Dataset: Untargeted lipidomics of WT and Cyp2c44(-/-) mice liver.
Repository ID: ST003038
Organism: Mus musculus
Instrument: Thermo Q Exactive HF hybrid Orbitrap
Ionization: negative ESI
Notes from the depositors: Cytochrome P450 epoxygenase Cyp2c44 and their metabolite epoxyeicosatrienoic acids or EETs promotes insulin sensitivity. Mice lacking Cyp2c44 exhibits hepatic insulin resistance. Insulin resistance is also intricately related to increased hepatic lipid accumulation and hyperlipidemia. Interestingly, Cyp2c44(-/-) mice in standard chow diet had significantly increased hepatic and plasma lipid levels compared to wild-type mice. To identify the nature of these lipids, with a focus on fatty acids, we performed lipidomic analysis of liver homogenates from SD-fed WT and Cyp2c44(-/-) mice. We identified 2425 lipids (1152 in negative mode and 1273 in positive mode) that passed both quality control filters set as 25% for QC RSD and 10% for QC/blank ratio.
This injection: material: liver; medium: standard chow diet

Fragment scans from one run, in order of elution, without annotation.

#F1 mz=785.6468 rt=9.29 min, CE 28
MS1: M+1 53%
mz,intensity
78.959,100
168.043,93
785.656,74

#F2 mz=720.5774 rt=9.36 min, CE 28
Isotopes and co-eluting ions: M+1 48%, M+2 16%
mz,intensity
68.995,36
87.009,2
112.986,100
300.960,6
692.698,3

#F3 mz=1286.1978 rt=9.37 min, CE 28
mz,intensity
228.165,25
255.232,40
281.930,26
300.953,100
326.030,24
343.745,26
806.537,30

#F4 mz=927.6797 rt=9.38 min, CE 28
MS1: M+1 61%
mz,intensity
68.995,28
78.959,12
96.970,4
112.986,100
125.001,7
168.044,2
215.039,2
516.381,5
728.594,3
754.615,5
799.671,6
813.688,3
927.681,15

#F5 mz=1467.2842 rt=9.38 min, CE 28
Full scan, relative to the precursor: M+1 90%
mz,intensity
152.996,43
168.044,33
186.834,12
192.070,11
217.228,12
279.233,68
280.237,17
281.248,21
353.858,10
460.328,12
738.589,11
799.666,100
800.670,16
859.689,24

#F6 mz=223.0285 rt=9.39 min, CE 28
mz,intensity
115.059,1
179.108,2
206.998,2
223.029,100

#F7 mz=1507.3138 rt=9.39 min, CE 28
mz,intensity
168.043,36
799.671,100
800.675,10
859.692,29
860.697,3

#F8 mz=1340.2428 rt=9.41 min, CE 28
mz,intensity
237.221,3
263.238,4
300.946,5
300.985,4
347.333,6
364.358,5
365.341,5
390.375,23
406.370,4
434.080,3
440.134,3
614.584,3
616.601,4
646.615,100
646.738,4
647.615,13
692.619,63
693.620,10
717.711,12
718.715,12

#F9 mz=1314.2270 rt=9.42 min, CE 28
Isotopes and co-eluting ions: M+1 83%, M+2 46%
mz,intensity
237.222,9
263.239,9
266.250,3
281.248,2
283.264,3
300.969,7
321.316,4
337.862,2
338.344,4
339.328,3
347.332,8
364.360,30
365.346,2
380.355,2
390.375,22
391.378,3
392.390,5
406.370,5
572.574,3
588.570,4
590.594,4
598.597,4
614.592,4
616.602,7
620.599,87
621.604,11
646.614,100
647.619,16
666.604,58
667.608,11
692.621,72
693.622,10
1105.074,2
1162.244,2

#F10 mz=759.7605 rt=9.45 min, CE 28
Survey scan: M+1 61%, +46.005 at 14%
mz,intensity
68.995,3
112.986,6
139.007,5
189.935,1
300.966,2
759.761,100

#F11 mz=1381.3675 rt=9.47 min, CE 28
mz,intensity
152.996,3
279.233,7
300.977,2
758.747,2
759.761,100
760.766,12

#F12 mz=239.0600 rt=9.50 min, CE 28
mz,intensity
91.022,7
223.029,100
224.029,6
